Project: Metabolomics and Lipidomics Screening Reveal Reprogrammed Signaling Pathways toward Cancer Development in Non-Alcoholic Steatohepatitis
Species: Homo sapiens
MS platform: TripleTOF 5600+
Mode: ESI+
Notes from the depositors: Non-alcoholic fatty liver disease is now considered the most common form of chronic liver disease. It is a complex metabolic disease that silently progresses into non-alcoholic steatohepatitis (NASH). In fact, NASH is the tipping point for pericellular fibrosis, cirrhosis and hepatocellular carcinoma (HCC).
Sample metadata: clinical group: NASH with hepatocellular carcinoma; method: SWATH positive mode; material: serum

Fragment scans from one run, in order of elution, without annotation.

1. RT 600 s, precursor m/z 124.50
[118.0879,100],[58.0659,69],[59.0510,29],[65.0397,27],[73.0652,22],[121.0298,18],[70.0647,17],[81.0712,16],[59.0733,14],[108.0816,14],[93.0598,13],[78.0441,12],[115.0627,12],[122.1000,12],[72.0813,12],[109.0147,11],[79.0556,11],[114.0908,10],[55.0554,9],[67.0553,9],[80.0523,9],[115.0776,9]

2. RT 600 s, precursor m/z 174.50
[130.0677,100],[162.1132,58],[149.0253,51],[135.0448,37],[163.0406,27],[133.0641,22],[107.0510,21],[73.0653,18],[135.1036,17],[59.0500,17],[81.0700,17],[163.1131,16],[91.0542,16],[77.0397,16],[159.0723,15],[129.0748,15],[121.0377,15],[170.0972,15],[120.0830,14],[158.0977,14],[131.0753,14],[157.0938,14]

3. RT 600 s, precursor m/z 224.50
[218.2110,100],[149.0229,56],[205.1581,55],[73.0639,32],[159.0676,22],[220.1832,18],[206.1625,17],[217.1085,17],[177.0564,16],[91.0528,15],[167.0751,14],[207.1639,14],[219.2172,14],[177.1255,14],[215.1305,12],[222.1103,11],[93.0685,11],[135.1155,11],[219.1750,11],[141.0044,11],[165.0569,11],[213.1664,11]

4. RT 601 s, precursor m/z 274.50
[149.0227,100],[268.0628,27],[269.0713,20],[227.0477,17],[270.0619,15],[150.0249,11],[205.0854,11],[85.0274,11],[233.0938,9],[271.0655,9],[227.1274,7],[255.1129,5],[229.0448,4],[241.0498,4],[270.2873,3],[121.0281,3],[243.0485,3],[232.0881,3],[241.0937,3],[201.0451,3],[272.0808,2],[228.0513,2]

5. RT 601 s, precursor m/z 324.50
[301.1192,100],[255.1154,64],[283.1082,61],[241.0988,59],[302.1212,27],[191.0811,24],[116.1067,22],[256.1161,22],[240.0927,18],[227.1203,16],[226.0759,15],[315.1391,15],[212.0981,14],[216.1018,14],[174.0900,13],[284.1110,11],[213.1069,11],[242.1052,10],[231.1105,10],[215.1168,10],[229.1007,10],[198.0789,10]

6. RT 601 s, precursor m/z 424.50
[185.1187,100],[409.1927,58],[403.1808,40],[112.8958,37],[410.1935,34],[405.2249,30],[133.0874,29],[409.0559,28],[417.2095,26],[413.2750,26],[139.1128,25],[407.2850,24],[295.1089,23],[207.0315,22],[415.1848,22],[201.1160,22],[401.1569,22],[385.1598,21],[221.0788,21],[273.1228,20],[177.1142,20],[401.1108,20]

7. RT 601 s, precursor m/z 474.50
[341.0157,100],[445.1208,80],[429.0878,53],[464.1874,46],[287.0591,40],[446.1214,40],[430.0949,36],[221.0872,32],[447.1183,30],[342.0261,27],[369.1188,26],[147.0666,25],[133.0858,24],[453.2090,23],[459.1733,20],[431.0827,20],[269.0475,19],[295.1033,18],[207.0326,17],[466.1925,17],[292.1908,17],[462.1486,16]

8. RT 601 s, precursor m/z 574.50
[347.2224,100],[365.2339,71],[558.2864,43],[133.0846,43],[563.2458,38],[567.2739,34],[329.2104,33],[560.3239,31],[348.2264,27],[559.3140,27],[89.0582,26],[569.3082,21],[551.3273,20],[177.1116,19],[331.2297,18],[565.2711,16],[557.3553,16],[235.0983,15],[564.3541,15],[349.2357,14],[551.2549,14],[366.2382,14]

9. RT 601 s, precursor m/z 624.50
[610.1846,100],[355.0741,91],[611.1864,88],[217.0178,78],[612.1895,76],[315.0568,75],[285.0444,61],[617.4763,42],[221.0838,34],[356.0756,34],[611.2980,32],[613.3159,32],[601.2043,31],[235.0985,31],[619.4930,30],[615.4542,29],[612.3069,25],[281.0533,23],[617.1740,23],[89.0605,23],[604.3764,23],[357.0701,23]

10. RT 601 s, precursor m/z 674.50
[669.3624,100],[355.1296,100],[657.3355,98],[655.3366,81],[671.3246,66],[664.4087,63],[663.4272,59],[573.1505,53],[656.3560,42],[356.1267,41],[133.0883,41],[589.1335,41],[611.2607,39],[341.0215,39],[658.3582,39],[665.4288,37],[323.1044,35],[339.0727,33],[177.1138,31],[672.3365,30],[429.0909,29],[655.8675,28]

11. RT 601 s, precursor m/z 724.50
[701.3678,100],[707.4343,61],[702.3721,45],[715.3576,39],[698.7881,35],[371.0987,30],[717.3597,29],[177.0914,29],[133.0825,27],[699.2967,24],[716.3907,24],[708.4284,23],[699.7911,23],[714.3347,20],[703.3623,20],[707.0363,17],[718.2722,15],[721.2788,14],[710.9283,13],[709.7856,13],[722.4189,13],[645.3193,13]

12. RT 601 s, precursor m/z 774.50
[768.4988,100],[759.3802,80],[771.9121,78],[752.4604,78],[751.4670,68],[764.4421,63],[760.4664,62],[760.9600,57],[762.4114,57],[769.4716,56],[761.3974,51],[757.3604,50],[752.8140,49],[770.9228,43],[770.4861,40],[771.4103,38],[753.4609,37],[751.9483,37],[772.0836,35],[761.4604,35],[767.3449,34],[771.6825,34]

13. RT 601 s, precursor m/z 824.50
[801.3964,100],[804.4810,88],[806.4128,85],[813.3130,72],[804.4215,71],[805.4294,71],[804.9828,67],[807.4481,64],[824.5068,59],[801.0770,55],[816.3035,52],[817.4462,52],[816.5107,50],[815.4576,49],[815.9028,49],[803.2642,49],[815.9592,47],[818.0013,47]

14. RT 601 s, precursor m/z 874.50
[859.4826,100],[869.4487,94],[858.9898,82],[869.9448,70],[852.5067,69],[870.4644,58],[857.3060,52],[868.2874,49],[861.4998,48],[858.4970,46],[852.2910,44],[870.9550,44],[864.2629,42],[866.5309,41],[860.4676,39],[863.3236,38],[851.5129,38],[866.3007,37],[872.5049,36],[871.0637,35],[860.9446,34],[853.0654,34]

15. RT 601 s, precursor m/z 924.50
[905.3085,100],[901.3751,91],[915.5682,88],[916.3148,86],[908.8157,86],[903.5032,86],[909.3129,82],[913.7611,79],[904.5358,78],[915.8381,71],[913.9857,68],[904.8234,68],[914.5800,66],[908.5687,66],[915.2994,66],[919.0374,64],[910.3127,64],[912.3115,61],[914.3668,59],[912.0667,59],[913.4616,57],[905.0533,57]

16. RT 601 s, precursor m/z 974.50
[964.5924,100],[960.5958,71],[964.8517,71],[964.3531,64],[961.6013,64],[956.0717,58],[951.5782,56],[964.1004,56],[967.8481,54],[958.8269,54],[956.5568,54],[951.3267,54],[953.8423,54],[965.0886,53],[953.5934,52],[963.8491,51],[960.2025,47],[958.5656,47],[960.1002,46],[959.0893,45],[966.5595,44],[952.4891,44]

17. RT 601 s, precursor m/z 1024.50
[1020.3809,100],[1013.6140,98],[1019.8820,92],[1022.5685,90],[1021.5098,90],[1016.1318,86],[1006.1981,81],[1001.0703,79],[1020.0995,78],[1022.8254,74],[995.3256,72],[992.3760,72],[1016.3765,71],[1007.4679,69],[995.6144,69],[1001.6257,67]

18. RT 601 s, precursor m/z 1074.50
[1055.0898,100],[1055.3285,84],[1065.0608,70],[1055.8252,67],[1054.5685,67],[1051.5719,67],[1051.3252,67],[1051.0785,63],[1065.5691,62],[1069.5634,62],[1060.8102,57],[1055.5760,56],[1052.0789,55],[1067.5643,55],[1054.8164,53],[1056.5695,53],[1050.5735,50],[1066.5570,50],[1051.8334,48],[1061.3324,48],[1054.3141,47],[1064.8160,43]

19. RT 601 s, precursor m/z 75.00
[59.0521,100],[69.0451,24],[61.0388,22],[53.0037,11],[70.0645,9],[60.0459,9],[60.0828,9],[58.0274,9],[53.0391,7],[65.0391,6],[51.0238,6],[50.0146,6],[58.0657,5],[72.0791,5],[54.0116,4],[67.0581,3],[63.9947,3],[72.0444,3],[56.0517,3],[71.0489,2],[60.9884,2],[73.0664,1]

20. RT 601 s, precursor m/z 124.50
[118.0871,100],[58.0653,100],[59.0497,37],[65.0390,37],[121.0293,31],[73.0656,20],[77.0380,18],[70.0652,18],[91.0561,18],[59.0730,13],[67.0533,13],[93.0601,12],[108.0848,11],[109.0105,11],[72.0817,10],[115.0569,10],[120.0817,10],[117.0670,9],[92.0496,9],[114.0634,9],[71.0513,7],[55.0560,7]

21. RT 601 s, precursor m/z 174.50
[130.0661,100],[162.1137,40],[149.0236,32],[135.0456,16],[163.0409,14],[73.0650,14],[93.0695,13],[131.0691,12],[135.1070,11],[163.1178,11],[117.0610,10],[132.0850,10],[103.0551,10],[77.0400,9],[84.9591,9],[156.0821,9],[133.0687,9],[160.0875,9],[59.0514,8],[149.1198,8],[103.0406,8],[120.0817,8]

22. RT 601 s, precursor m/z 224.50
[218.2120,100],[205.1581,72],[149.0231,56],[220.1834,25],[159.0678,19],[217.1051,19],[93.0684,19],[165.0544,19],[73.0642,18],[207.1638,18],[121.0648,15],[129.0673,13],[205.0789,12],[219.2168,12],[218.1065,12],[206.1590,12],[77.0371,11],[219.1752,11],[215.1358,11],[214.0911,11],[141.0631,11],[183.1017,10]

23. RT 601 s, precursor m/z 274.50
[149.0219,100],[268.0639,31],[269.0691,19],[270.0614,15],[227.0492,14],[150.0250,12],[85.0274,10],[271.0648,8],[205.0865,8],[255.1143,7],[227.1247,6],[233.0952,6],[229.0446,5],[241.0942,5],[241.0519,4],[121.0277,3],[226.0718,3],[201.0455,3],[203.1003,3],[242.0584,3],[57.0686,3],[234.0942,3]

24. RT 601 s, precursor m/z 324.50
[301.1200,100],[241.0979,91],[283.1101,81],[255.1148,64],[226.0742,36],[302.1230,27],[213.1015,26],[227.1186,24],[191.0826,23],[212.0964,22],[242.0994,20],[198.0798,20],[116.1077,19],[240.0915,19],[197.0736,17],[284.1130,15],[256.1145,14],[229.0980,14],[216.1028,13],[225.0689,13],[227.0827,11],[228.1052,11]

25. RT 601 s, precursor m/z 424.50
[413.2650,100],[409.1936,99],[295.1060,82],[414.2097,72],[415.2654,69],[403.1657,68],[409.0623,65],[393.0822,64],[369.1197,64],[287.0966,52],[417.1832,52],[419.1893,49],[305.1525,48],[411.1358,48],[173.0743,48],[410.2418,48],[407.2340,46],[149.0226,46],[221.0871,45],[407.1600,43],[133.0848,43],[222.0837,42]

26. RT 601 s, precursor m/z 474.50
[445.1169,100],[341.0175,98],[429.0899,73],[430.0892,43],[446.1212,43],[287.0548,40],[221.0839,35],[342.0143,35],[133.0843,34],[343.0073,34],[369.1171,31],[464.1954,26],[462.1478,25],[288.1550,24],[465.2042,23],[447.1118,22],[459.2895,22],[431.0893,22],[147.0641,21],[459.1720,21],[207.0335,20],[295.1024,20]

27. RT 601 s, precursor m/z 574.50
[347.2217,100],[365.2345,58],[133.0861,48],[565.2609,48],[567.2637,45],[558.2970,42],[563.2495,37],[329.2110,36],[560.3240,35],[177.1117,28],[551.2640,24],[89.0592,24],[348.2272,21],[564.2615,20],[415.2587,19],[561.3274,19],[331.2291,18],[559.2999,17],[566.2739,17],[551.3289,16],[235.0980,16],[541.2676,16]

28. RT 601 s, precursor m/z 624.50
[217.0172,100],[610.1829,99],[355.0705,98],[315.0516,61],[611.1957,54],[620.3809,46],[612.1853,42],[356.0736,40],[221.0848,38],[617.4745,37],[619.4972,35],[235.0968,31],[133.0856,31],[615.4520,31],[601.2016,28],[281.0541,28],[267.0007,27],[411.1316,26],[286.0730,26],[285.0442,26],[301.0394,24],[205.0863,24]

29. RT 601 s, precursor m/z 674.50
[355.1288,100],[657.3485,91],[664.4082,67],[663.4096,54],[658.3436,44],[667.3318,43],[647.3870,41],[662.3862,40],[671.3188,39],[589.1308,37],[355.0588,37],[655.3046,36],[177.0865,32],[669.3704,31],[666.2520,29],[429.0931,28],[315.0535,28],[653.2681,25],[339.0717,24],[648.1677,24],[590.1446,23],[669.3045,23]

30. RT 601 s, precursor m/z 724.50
[701.3683,100],[707.4339,89],[371.0997,51],[698.7877,43],[715.3541,40],[702.3686,34],[699.7728,27],[699.2963,26],[703.3755,23],[708.4318,22],[717.3707,20],[713.3286,20],[721.4367,19],[718.2659,17],[177.0889,17],[133.0862,16],[709.4474,15],[710.0878,15],[717.7657,13],[711.2355,13],[691.4102,13],[706.4050,13]

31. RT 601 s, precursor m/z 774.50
[768.4902,100],[751.4630,91],[759.3806,76],[761.4217,74],[760.4564,53],[753.3224,52],[752.4622,49],[771.4161,45],[757.3639,45],[760.2286,44],[762.4133,40],[759.2162,39],[758.2133,38],[769.4868,37],[769.8609,36],[768.8687,34],[751.2977,34],[763.2955,33],[758.4046,33],[755.2551,31],[772.0684,31],[767.3797,30]

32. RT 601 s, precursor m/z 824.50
[803.4096,100],[804.4853,75],[801.3939,74],[814.9523,73],[817.4324,68],[815.4692,62],[803.9062,54],[818.4766,52],[804.4155,50],[816.1093,47],[804.9970,46],[805.4791,42],[824.5001,41],[819.3015,40],[813.3815,40],[817.9802,38],[816.3058,37],[802.3999,35],[806.0858,35],[816.5161,35],[820.7104,35],[812.3109,35]

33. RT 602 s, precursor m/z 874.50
[858.9789,100],[859.4828,75],[869.4468,72],[857.4929,66],[860.9323,56],[863.3325,52],[869.9408,51],[861.4989,50],[861.9427,48],[870.5485,44],[872.8911,44],[868.2985,42],[870.2857,41],[859.9953,40],[859.9095,40],[872.5302,37],[863.8839,36],[852.0555,35],[864.3044,34],[852.2888,34],[862.9110,33],[867.5118,33]

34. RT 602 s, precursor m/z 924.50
[918.3292,100],[905.5348,92],[901.5510,91],[913.7638,90],[904.3422,90],[904.5452,88],[916.5526,80],[909.3369,77],[904.8040,72],[912.3845,72],[914.5582,70],[914.4658,68],[903.5521,68],[901.3275,68],[900.8117,66],[916.3412,64],[912.0591,64],[902.9715,63],[908.8245,62],[909.5540,62],[904.0532,59],[918.5597,58]

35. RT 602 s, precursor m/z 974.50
[967.3337,100],[964.8425,98],[965.3514,93],[954.5519,82],[964.3604,79],[960.3539,78],[963.1147,75],[951.5627,73],[964.5977,70],[963.8437,66],[960.5933,65],[972.3172,63],[971.3439,62],[964.1100,59],[967.5757,59],[968.0911,58],[958.5865,58],[950.7726,57],[959.8369,52],[966.1860,52],[960.0933,49],[955.2224,49]

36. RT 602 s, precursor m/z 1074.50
[1055.5900,100],[1055.0898,82],[1054.5789,79],[1051.0751,72],[1055.3317,72],[1051.5743,65],[1055.8212,64],[1054.8286,63],[1060.3163,56],[1054.3215,54],[1051.3329,53],[1065.5669,52],[1060.5774,52],[1065.0933,51],[1066.5686,50],[1065.3215,48],[1061.3368,48],[1051.8203,45],[1069.5839,45],[1064.3306,44],[1067.5742,44],[1065.8212,43]

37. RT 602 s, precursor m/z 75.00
[59.0505,100],[61.0393,22],[69.0460,21],[60.0494,10],[73.0645,10],[53.0033,9],[72.0825,7],[55.0539,7],[70.0638,7],[60.0795,6],[56.0493,5],[59.8685,4],[58.0291,4],[50.0155,3],[53.0391,3],[68.0517,2],[60.0601,2],[57.0666,2],[72.0434,1],[58.0678,1]

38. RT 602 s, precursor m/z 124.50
[118.0859,100],[58.0658,40],[73.0654,28],[59.0500,26],[121.0308,19],[72.0807,18],[65.0392,14],[120.0803,13],[59.0709,12],[77.0393,11],[70.0669,11],[91.0552,10],[114.0917,9],[86.0973,8],[108.0831,8],[87.0798,7],[114.0665,7],[67.0557,7],[89.0597,6],[61.0373,6],[117.0557,6],[100.0767,6]

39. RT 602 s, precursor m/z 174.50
[130.0640,100],[162.1093,16],[131.0683,15],[149.0222,14],[103.0500,12],[135.0415,11],[93.0676,7],[73.0637,7],[105.0681,7],[158.0956,7],[77.0363,7],[133.0650,7],[128.0506,6],[141.0595,6],[119.0849,5],[79.0516,5],[84.9591,5],[145.0642,5],[117.0563,5],[91.0544,5],[156.0769,5],[55.0541,5]

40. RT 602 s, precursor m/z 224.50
[218.2125,100],[149.0239,77],[205.1595,76],[73.0638,26],[220.1839,25],[165.0552,25],[93.0683,25],[207.1658,22],[159.0661,20],[217.1177,19],[145.1008,18],[215.1380,18],[91.0526,16],[209.1588,15],[177.1278,14],[77.0371,14],[203.1409,12],[219.2205,12],[129.0694,11],[177.0511,11],[206.1556,11],[173.0808,11]

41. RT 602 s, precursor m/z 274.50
[149.0228,100],[268.0653,27],[269.0711,16],[227.0489,12],[150.0259,12],[270.0660,10],[85.0275,9],[233.0926,7],[205.0855,7],[255.1192,6],[229.0496,6],[241.0989,5],[271.0694,5],[121.0280,5],[227.1248,4],[226.0726,4],[241.0558,3],[228.0517,3],[232.0914,3],[240.0923,3],[234.0997,3],[258.1126,3]

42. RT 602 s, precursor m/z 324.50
[241.0990,100],[301.1205,98],[283.1107,88],[255.1153,59],[226.0750,37],[302.1226,33],[242.1015,22],[284.1154,22],[240.0932,21],[116.1078,18],[213.1031,17],[229.0993,16],[256.1174,16],[227.1190,15],[191.0812,15],[212.0948,14],[315.1318,12],[198.0826,12],[225.0700,9],[227.0860,9],[215.1215,8],[174.0915,8]

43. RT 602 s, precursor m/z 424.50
[409.1819,100],[413.2622,75],[112.8946,74],[393.0723,70],[414.2688,69],[207.0320,67],[411.2194,67],[133.0843,64],[149.0286,63],[403.1830,63],[295.0989,62],[405.1940,60],[305.1511,59],[409.0529,56],[415.2499,53],[417.2182,51],[201.1105,51],[185.1146,49],[341.0181,48],[407.1950,47],[147.0637,46],[389.1935,42]

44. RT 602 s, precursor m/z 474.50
[445.1211,100],[341.0155,87],[429.0884,65],[287.0575,36],[147.0645,31],[342.0131,30],[221.0823,30],[446.1219,29],[465.1788,27],[453.2137,24],[207.0298,24],[369.1159,23],[464.1919,23],[462.1549,23],[343.0241,22],[295.1034,22],[430.0929,20],[447.1209,19],[269.0481,19],[133.0835,19],[454.2051,19],[281.0481,18]

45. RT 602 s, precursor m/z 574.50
[347.2215,100],[365.2343,61],[133.0861,53],[565.2645,39],[563.2521,38],[558.2935,35],[567.2678,33],[560.3264,32],[329.2084,26],[89.0598,25],[331.2251,25],[177.1129,25],[569.2881,25],[348.2265,22],[551.3365,21],[541.2614,18],[572.0251,17],[555.2371,17],[543.2839,17],[547.3360,16],[387.2137,15],[349.2350,15]

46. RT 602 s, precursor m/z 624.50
[610.1824,100],[355.0715,68],[611.1802,65],[612.1837,55],[217.0153,47],[315.0507,43],[611.3013,35],[221.0850,33],[617.4717,31],[619.4872,30],[356.0693,29],[615.4528,28],[604.3723,26],[285.0417,21],[235.0942,21],[608.3825,21],[613.1860,21],[133.0860,20],[613.4149,19],[621.3830,19],[428.1510,18],[603.2120,17]

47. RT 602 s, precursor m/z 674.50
[355.1246,100],[664.4203,93],[657.3402,66],[663.4121,65],[655.3092,48],[647.3803,46],[669.3195,44],[429.0861,38],[589.1329,34],[671.3205,34],[648.1575,32],[658.3713,31],[573.1578,30],[669.0974,28],[323.0974,28],[356.1320,25],[575.1234,25],[661.3220,25],[133.0839,24],[315.0534,24],[670.3326,23],[662.3720,23]

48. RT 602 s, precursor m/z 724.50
[701.3724,100],[707.4410,54],[698.7845,49],[371.1019,46],[717.3719,39],[699.2902,37],[702.3763,36],[715.3606,36],[708.4473,31],[177.0895,27],[713.3338,27],[699.7833,26],[717.7733,23],[133.0860,23],[703.3760,22],[705.3420,21],[721.4305,20],[704.3751,18],[710.2673,18],[709.7786,16],[718.3511,15],[707.0353,15]

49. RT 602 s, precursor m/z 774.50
[768.4948,100],[751.4690,84],[759.3829,79],[752.4604,51],[769.5055,43],[758.2319,38],[761.3821,38],[757.3672,34],[759.2354,32],[762.4500,31],[771.3749,30],[760.3903,30],[762.3956,30],[764.4368,29],[770.4871,29],[760.4622,29],[758.3796,26],[772.6781,24],[760.2666,23],[770.3503,22],[772.4939,21],[133.0854,21]

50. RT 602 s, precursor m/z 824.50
[815.4564,100],[803.4077,72],[807.4543,65],[814.9602,62],[801.3922,59],[804.4999,58],[805.4092,56],[807.2916,56],[816.1074,52],[806.4369,51],[804.9924,48],[811.2921,45],[817.3857,45],[801.2634,44],[805.4962,41],[816.5091,40],[810.0649,40],[804.4305,40],[818.4933,39],[801.0801,39],[815.7167,36],[814.2536,36]

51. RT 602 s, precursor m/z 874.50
[869.4534,100],[858.9888,83],[859.4803,74],[870.4345,64],[860.5390,55],[869.9518,52],[857.5179,43],[851.4867,41],[853.5237,40],[867.0300,39],[863.3274,38],[870.3024,37],[859.9865,37],[862.5262,37],[857.4205,35],[852.5180,35],[870.5344,34],[869.3307,34],[860.4527,33],[852.2692,33],[871.5341,32],[861.4153,32]

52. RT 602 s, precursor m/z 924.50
[905.5447,100],[906.2789,85],[908.3289,81],[917.3571,79],[909.5541,79],[918.5554,77],[909.0886,72],[901.5495,71],[904.5519,71],[907.5110,66],[914.5693,65],[922.0858,63],[912.0603,63],[912.5506,61],[888.1484,60],[906.5402,59],[905.3240,57],[908.8118,56],[908.5154,55],[917.5570,52],[903.5319,52],[900.3246,51]

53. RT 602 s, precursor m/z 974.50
[970.5797,100],[964.5850,83],[964.3457,81],[963.5961,79],[956.5792,75],[957.3431,73],[958.5743,72],[954.5769,71],[961.5837,70],[958.3538,70],[952.3232,61],[947.5724,61],[971.0822,60],[967.5881,58],[965.0757,58],[961.3791,56],[969.5881,54],[955.5662,54],[959.6060,52],[949.7947,52],[969.1055,51],[954.8517,50]

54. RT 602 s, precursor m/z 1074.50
[1055.0792,100],[1055.3306,96],[1051.0830,88],[1054.8250,87],[1055.8342,77],[1055.5829,76],[1054.5736,76],[1051.8301,72],[1051.3264,67],[1054.3246,63],[1051.5825,60],[1067.3265,56],[1064.5831,55],[1065.5745,55],[1052.3229,55],[1064.3146,54],[1064.8137,53],[1061.8289,53],[1059.5682,51],[1059.8264,50],[1060.3390,50],[1061.3217,49]

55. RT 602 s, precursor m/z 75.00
[59.0537,100],[61.0315,23],[69.0439,15],[60.0794,15],[51.0223,10],[60.0464,8],[53.0385,6],[70.0661,6],[53.0040,5],[56.0528,5],[67.0538,5],[65.0389,5],[50.0157,4],[72.0412,4],[58.0325,4],[72.0816,4],[58.8773,3],[56.9632,2],[58.0626,1]

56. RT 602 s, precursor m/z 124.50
[118.0846,100],[58.0644,53],[59.0481,29],[121.0280,25],[73.0637,23],[65.0384,20],[59.0715,18],[72.0791,18],[77.0383,15],[116.0717,13],[122.0942,12],[119.0900,11],[100.0739,9],[114.0656,8],[55.0540,8],[91.0527,8],[67.0506,8],[94.0374,7],[70.0651,7],[107.0692,6],[103.0532,6],[109.0653,6]

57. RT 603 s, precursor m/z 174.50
[130.0646,100],[162.1114,16],[131.0661,13],[103.0522,12],[149.0214,11],[135.0438,6],[133.0620,5],[170.0981,5],[117.0594,5],[128.0544,5],[163.0365,4],[105.0676,4],[77.0385,4],[73.0650,4],[163.1203,4],[65.0370,4],[91.0541,4],[158.0968,4],[135.1008,3],[101.0593,3],[145.0611,3],[171.1044,3]

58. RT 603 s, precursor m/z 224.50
[218.2140,100],[205.1614,71],[149.0240,53],[220.1873,28],[165.0549,25],[73.0647,22],[93.0701,22],[131.0947,21],[159.0674,21],[207.1582,20],[91.0561,20],[206.1663,19],[217.1081,18],[209.1202,18],[177.1248,18],[167.0714,16],[129.0696,15],[77.0387,14],[57.0701,14],[130.0757,14],[177.0554,14],[145.1022,14]

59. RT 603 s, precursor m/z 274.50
[149.0229,100],[268.0634,28],[269.0698,17],[227.0497,11],[270.0623,10],[150.0269,10],[85.0291,9],[241.0987,9],[205.0856,8],[255.1094,6],[233.0941,6],[227.1251,5],[121.0279,4],[229.0478,4],[271.0660,4],[241.0511,4],[201.0472,3],[226.0744,3],[229.0990,2],[228.0502,2],[213.0999,2],[175.1126,2]

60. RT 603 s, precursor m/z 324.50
[301.1201,100],[283.1085,81],[241.0972,57],[255.1136,37],[302.1227,36],[284.1104,25],[226.0748,23],[213.1009,17],[191.0816,14],[227.1180,14],[116.1069,11],[240.0893,11],[242.1000,11],[229.0983,10],[212.0952,10],[198.0767,10],[315.1299,8],[216.1017,8],[256.1174,8],[317.1167,6],[225.0700,5],[309.2261,5]

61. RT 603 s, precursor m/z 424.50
[407.1753,100],[409.0521,92],[185.1148,92],[417.2054,84],[409.1893,77],[393.0770,72],[201.1115,62],[419.1784,59],[133.0829,58],[421.1717,57],[341.0151,56],[415.2569,55],[411.1966,55],[403.1856,54],[397.2460,54],[149.0225,52],[405.1000,51],[112.8944,49],[305.1451,48],[301.1189,48],[295.1065,48],[177.1117,45]

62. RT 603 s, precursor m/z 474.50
[341.0188,100],[445.1216,89],[429.0916,54],[465.2017,37],[342.0216,36],[431.0901,36],[446.1186,32],[221.0846,32],[462.1382,31],[459.2797,31],[430.0938,30],[469.2237,29],[287.0620,29],[269.0512,25],[467.1889,25],[369.1245,23],[464.1927,23],[459.1682,22],[455.1731,22],[447.1257,22],[133.0867,22],[453.2187,21]

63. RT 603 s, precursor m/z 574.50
[347.2224,100],[365.2353,65],[133.0852,50],[558.2929,39],[563.2476,36],[565.2590,33],[89.0590,32],[177.1124,32],[560.3403,30],[329.2154,28],[348.2305,24],[559.2997,21],[557.3441,21],[543.2859,20],[567.2815,19],[331.2321,18],[566.0128,17],[566.3510,16],[503.3008,16],[551.2482,16],[551.3425,15],[541.2532,15]
